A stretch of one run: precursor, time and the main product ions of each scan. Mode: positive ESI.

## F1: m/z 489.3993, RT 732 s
(205.1056,1000)
(206.1118,910)
(163.1172,599)
(223.1386,586)
(162.1110,217)
(429.3787,169)
(204.0994,80)
(191.1122,64)
(164.1011,52)
(163.0948,49)
(428.3721,41)
(222.1324,41)
(136.1063,40)
(192.0965,39)
(134.0906,32)
(471.3911,32)
(190.1059,29)
(133.0843,28)
(470.3841,24)
(173.0791,16)
(135.1001,15)
(174.0860,13)
(317.1064,13)

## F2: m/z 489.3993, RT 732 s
(223.1115,1000)
(457.3423,735)
(456.3774,263)
(205.0584,258)
(429.3687,246)
(206.0811,212)
(471.3815,208)
(470.4082,151)
(428.3677,72)
(222.0864,61)
(163.1594,45)
(472.3501,36)
(204.1576,30)
(433.2690,20)
(431.2423,19)
(377.0890,15)
(458.2488,13)
(455.3934,11)
(469.6975,11)
(162.2089,11)
(317.2297,11)
(404.9431,10)
(401.0175,10)

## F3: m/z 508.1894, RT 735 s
(459.0817,1000)
(237.0826,244)
(490.3206,30)
(311.1661,29)
(491.3763,26)
(448.2312,14)
(402.3068,11)
(460.0629,11)
(422.9890,10)

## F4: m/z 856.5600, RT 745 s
(771.0415,1000)
(839.6920,972)
(838.9211,895)
(800.5463,861)
(826.2774,725)
(812.1169,657)
(707.1108,604)
(837.8259,570)
(812.8819,527)
(798.9307,467)
(787.6208,392)
(796.4619,378)
(638.4451,355)
(793.3109,348)
(754.4100,345)
(637.0760,338)
(818.6421,325)
(740.5239,323)
(795.7755,315)
(746.5269,311)
(755.6675,305)
(823.7491,305)
(582.2578,300)
(758.6381,298)
(789.8837,296)
(819.6990,292)
(739.4791,288)
(526.6978,285)

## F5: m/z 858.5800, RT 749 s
(781.6365,1000)
(772.8185,590)
(640.4078,585)
(802.6682,529)
(840.7110,508)
(721.7559,480)
(774.1451,472)
(841.6324,427)
(822.9571,376)
(798.5916,345)
(826.7812,343)
(773.5197,320)
(839.9031,287)
(800.3626,274)
(757.2881,217)
(799.3459,214)
(797.2641,212)
(661.6967,200)
(801.1995,177)
(422.2385,177)
(819.8388,167)
(827.5622,166)
(814.4436,159)
(795.2973,155)
(812.6985,149)
(660.2568,149)
(756.3596,147)
(776.7384,147)

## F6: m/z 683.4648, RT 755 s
(665.3453,1000)
(623.1852,917)
(625.5547,894)
(597.9490,629)
(609.1486,432)
(639.4680,364)
(551.3915,327)
(439.0237,297)
(553.3086,291)
(624.4525,289)
(595.5828,258)
(599.0389,248)
(585.2792,243)
(627.1935,242)
(493.3281,237)
(533.5732,237)
(563.3418,213)
(656.9918,206)
(666.3533,204)
(647.3204,186)
(674.5244,184)
(607.3781,183)
(621.1505,182)
(265.1186,181)
(323.1010,181)
(645.3782,178)
(494.4208,163)
(365.2403,157)

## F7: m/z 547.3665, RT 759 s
(547.3745,1000)
(530.4980,850)
(529.3176,421)
(210.1968,277)
(487.1978,205)
(489.1623,161)
(515.4461,75)
(227.1031,70)
(503.1151,68)
(511.4077,66)
(417.3874,65)
(459.3687,58)
(463.2196,57)
(462.2274,56)
(487.9623,54)
(542.2546,46)
(473.2565,46)
(485.2758,38)
(490.1649,35)
(441.3567,35)
(505.2610,32)
(415.3263,31)
(457.4186,31)
(471.2094,28)
(289.1930,28)
(327.2805,28)
(383.1267,27)
(211.1599,27)

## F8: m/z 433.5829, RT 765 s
(133.0947,1000)
(415.4636,191)
(359.3224,107)
(377.2774,83)
(372.6948,77)
(416.2592,75)
(374.2178,44)
(321.0866,31)
(289.1876,31)
(275.2530,27)
(141.1872,22)
(134.0592,20)
(322.9824,19)
(345.2230,15)
(425.0109,13)
(293.1583,11)
(127.1560,10)
(375.1707,10)
(349.2455,10)

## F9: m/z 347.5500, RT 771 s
(291.0896,1000)
(292.1393,117)
(329.2000,92)
(235.1228,54)
(330.0923,43)
(287.1007,32)
(304.8177,20)
(289.0946,19)
(262.9700,16)
(311.1718,13)
(303.0539,12)
(259.1528,12)

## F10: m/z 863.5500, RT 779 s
(807.5013,1000)
(806.6063,385)
(803.3514,349)
(845.4385,266)
(564.2850,250)
(846.5621,224)
(219.2081,216)
(805.2144,208)
(713.4233,166)
(833.2820,155)
(848.3880,146)
(645.3326,145)
(781.9935,135)
(800.9473,129)
(779.1780,124)
(576.1634,117)
(819.5100,116)
(827.5809,105)
(686.4768,103)
(733.3541,94)
(773.7163,91)
(537.3445,88)
(529.4247,81)
(617.3121,80)
(678.3176,80)
(515.3328,79)
(689.3212,76)
(825.3205,75)

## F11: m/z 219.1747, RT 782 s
(201.1214,1000)
(159.1223,708)
(203.1320,464)
(191.2375,450)
(163.1299,399)
(161.1559,358)
(177.2099,306)
(173.1975,302)
(178.0265,189)
(135.1070,179)
(109.1181,74)
(201.8811,68)
(151.1043,58)
(111.1308,46)
(149.1122,44)
(133.1021,43)
(127.0566,39)
(70.9818,39)
(176.0605,38)

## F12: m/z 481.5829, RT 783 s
(181.1087,1000)
(121.0874,789)
(120.0812,102)
(163.0760,30)
(182.1124,23)
(122.0907,16)
(121.0630,16)
(131.0496,16)

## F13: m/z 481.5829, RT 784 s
(181.0709,1000)
(449.5450,923)
(121.0697,241)
(448.6559,185)
(120.0835,44)
(182.0728,27)
(450.2822,22)
(163.1592,17)

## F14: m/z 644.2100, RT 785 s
(595.0515,1000)
(373.1124,198)
(627.5289,194)
(609.2143,172)
(447.2701,156)
(371.1404,134)
(357.1601,88)
(626.2028,84)
(372.0791,77)
(355.1146,67)
(225.0385,63)
(223.1456,61)
(459.3700,47)
(559.1838,47)
(224.0677,44)
(446.1458,41)
(445.1700,41)
(592.9402,36)
(356.1968,34)
(593.7954,31)
(579.2081,30)
(584.2680,22)
(608.1975,18)
(588.3775,17)
(556.5473,17)
(521.2335,15)
(431.1706,15)
(585.4236,15)

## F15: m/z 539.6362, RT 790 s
(521.2625,1000)
(479.2878,654)
(481.2759,547)
(522.2747,515)
(523.4579,362)
(480.0709,342)
(483.2437,316)
(451.2384,228)
(504.3419,194)
(351.2096,171)
(482.1075,140)
(409.2640,139)
(465.2264,135)
(295.1538,120)
(453.9424,115)
(503.2676,113)
(477.2021,106)
(437.3781,98)
(349.2581,97)
(425.2646,96)
(495.0102,91)
(440.3182,85)
(233.1395,80)
(495.7376,78)
(369.2649,73)
(209.0848,73)
(263.1576,71)
(455.1831,70)

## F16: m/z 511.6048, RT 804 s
(493.3161,1000)
(451.3602,755)
(494.4876,553)
(453.2481,453)
(423.1278,240)
(295.0339,239)
(426.9930,191)
(421.4128,182)
(502.8127,160)
(265.2380,160)
(437.3167,155)
(323.1192,147)
(325.2610,136)
(455.4208,133)
(351.2514,132)
(381.2857,131)
(311.2744,129)
(452.0812,120)
(253.1818,116)
(297.1553,109)
(411.1961,107)
(267.2696,106)
(475.3291,106)
(171.1108,97)
(450.4681,96)
(439.3861,94)
(454.3253,86)
(309.2425,85)

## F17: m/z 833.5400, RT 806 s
(298.9939,1000)
(689.4082,753)
(327.2903,592)
(283.2273,582)
(280.9741,525)
(535.4735,390)
(581.2038,280)
(625.2667,273)
(533.2194,251)
(489.1580,232)
(507.1691,158)
(607.2581,123)
(265.1486,119)
(591.4304,112)
(563.1931,110)
(419.1494,106)
(445.2040,106)
(340.9941,98)
(815.4390,96)
(355.0127,94)
(401.1429,93)
(463.2144,91)
(551.2293,90)
(262.9637,62)
(437.1591,50)
(481.2240,49)
(309.2116,39)
(671.3915,32)

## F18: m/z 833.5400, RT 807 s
(298.9521,1000)
(489.1555,693)
(689.4838,612)
(607.2782,445)
(815.4910,425)
(533.2493,373)
(581.2718,263)
(327.3104,252)
(563.2457,250)
(591.4339,246)
(625.2574,180)
(573.4405,179)
(648.3416,176)
(816.5422,173)
(401.2023,157)
(535.4648,141)
(507.2313,108)
(609.4958,105)
(283.2108,98)
(551.3265,98)
(741.4129,80)
(519.3774,78)
(280.9722,77)
(437.2242,68)
(690.5330,61)
(714.5510,53)
(773.3827,50)
(671.4913,46)

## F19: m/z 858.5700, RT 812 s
(840.5867,1000)
(598.4642,891)
(795.4427,876)
(773.5554,836)
(781.3271,809)
(721.6935,801)
(802.6024,762)
(828.7745,665)
(839.7217,642)
(822.5459,589)
(841.5496,557)
(800.4664,535)
(798.3769,501)
(799.5162,490)
(784.3763,452)
(304.9679,416)
(850.2720,376)
(661.3873,355)
(650.5869,330)
(740.8808,321)
(830.7528,260)
(327.2105,253)
(825.7568,249)
(468.9406,249)
(831.7128,241)
(815.5278,240)
(339.3537,239)
(774.3651,230)

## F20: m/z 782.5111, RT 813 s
(219.1750,1000)
(260.1652,525)
(346.1773,363)
(303.1714,240)
(564.3453,18)
(203.1439,16)
(234.1861,14)

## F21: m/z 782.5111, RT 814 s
(564.3539,1000)
(260.1698,372)
(346.1788,345)
(563.6987,82)
(303.1517,71)
(219.1959,40)
(244.1353,18)

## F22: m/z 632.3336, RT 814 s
(576.3207,1000)
(614.4859,871)
(615.5228,397)
(547.2226,349)
(574.3559,321)
(597.2432,261)
(572.2839,250)
(163.1956,239)
(575.2570,230)
(569.2456,222)
(588.1431,182)
(600.5004,161)
(520.3360,148)
(579.2469,128)
(495.2426,114)
(329.2122,112)
(314.9687,107)
(514.4130,105)
(548.2534,98)
(518.0774,87)
(477.4066,86)
(624.3680,83)
(590.6407,80)
(523.3630,79)
(556.4695,79)
(391.2972,78)
(593.8359,77)
(353.2659,74)

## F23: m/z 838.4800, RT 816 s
(602.2778,1000)
(620.3813,709)
(782.5698,414)
(618.3850,214)
(398.2411,121)
(402.2710,109)
(820.4877,107)
(781.5492,88)
(561.3921,76)
(600.5386,67)
(802.4986,58)
(617.3780,56)
(604.3740,56)
(638.3153,45)
(800.1841,43)
(636.5215,40)
(753.2703,40)
(805.7120,39)
(769.9072,37)
(384.2813,36)
(382.2175,36)
(534.3520,35)
(546.3766,33)
(564.3081,33)
(819.2419,31)
(493.2666,30)
(619.2410,25)
(764.4286,24)

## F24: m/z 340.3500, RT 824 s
(322.3693,1000)
(304.3792,520)
(323.3566,326)
(305.3319,160)
(269.3214,40)
(241.2924,36)
(227.2425,34)
(111.1450,23)
(150.1805,22)
(185.2270,21)
(149.1525,20)
(171.1924,18)
(212.2554,18)
(192.2267,18)
(128.1454,18)
(114.1523,17)
(156.1823,16)
(184.2317,16)
(234.2649,16)
(220.2335,15)
(125.1407,14)
(222.2677,13)
(284.3437,12)

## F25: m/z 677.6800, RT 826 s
(339.3318,1000)
(338.3262,486)
(340.3166,464)
(322.3043,40)
(321.3423,21)
(323.3430,15)
(304.2917,13)
(659.5400,10)

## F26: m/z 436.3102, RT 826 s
(376.2894,1000)
(436.3109,875)
(394.2999,187)
(98.9754,39)

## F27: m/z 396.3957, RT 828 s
(172.0075,1000)
(186.0224,967)
(160.0069,612)
(200.0380,589)
(378.3219,516)
(360.3125,378)
(174.0225,350)
(214.0517,341)
(284.1319,297)
(123.1168,293)
(188.0373,290)
(256.1009,277)
(298.1458,275)
(190.0173,235)
(197.0618,234)
(270.1175,189)
(157.9924,186)
(209.0771,176)
(320.0229,171)
(183.0495,171)
(136.8721,149)
(344.8197,146)
(187.8125,139)

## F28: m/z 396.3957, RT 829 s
(378.2162,1000)
(379.2115,920)
(360.2983,556)
(298.1960,523)
(336.2873,475)
(337.1451,469)
(186.0624,376)
(354.3402,311)
(340.1711,296)
(312.1227,262)
(309.1592,256)
(284.1821,244)
(294.2946,234)
(339.2735,232)
(341.1596,231)
(241.9300,230)
(209.1174,220)
(171.9976,219)
(338.2498,219)
(311.0145,206)
(267.1701,203)
(200.1346,187)
(295.1809,178)
(361.2354,171)
(326.2748,162)
(279.0509,161)
(308.1818,159)
(277.2208,153)

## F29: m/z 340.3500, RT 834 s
(323.3182,1000)
(305.3413,477)
(322.3251,199)
(304.3364,91)
(303.3509,46)
(228.2102,33)
(256.2856,28)
(255.3004,27)
(270.2840,25)
(171.1728,23)
(227.2287,23)
(213.2028,21)
(199.2036,20)
(269.2566,20)
(97.1311,19)
(150.1673,15)
(98.1356,15)
(123.1179,15)
(200.1828,15)
(96.0936,14)
(214.2698,14)
(111.1251,14)
(142.1660,14)
(210.1743,13)
(212.2202,13)
(125.1583,12)
(128.1461,12)
(143.1823,12)

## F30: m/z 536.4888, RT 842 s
(379.2853,1000)
(519.3820,413)
(239.1161,378)
(133.0212,52)
(273.1477,37)
(221.1292,16)
(177.1026,15)
(141.1816,12)

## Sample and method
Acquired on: LTQ Velos ETD
Run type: pooled QC
Method: lipidomics LC-MS/MS positive mode
Study: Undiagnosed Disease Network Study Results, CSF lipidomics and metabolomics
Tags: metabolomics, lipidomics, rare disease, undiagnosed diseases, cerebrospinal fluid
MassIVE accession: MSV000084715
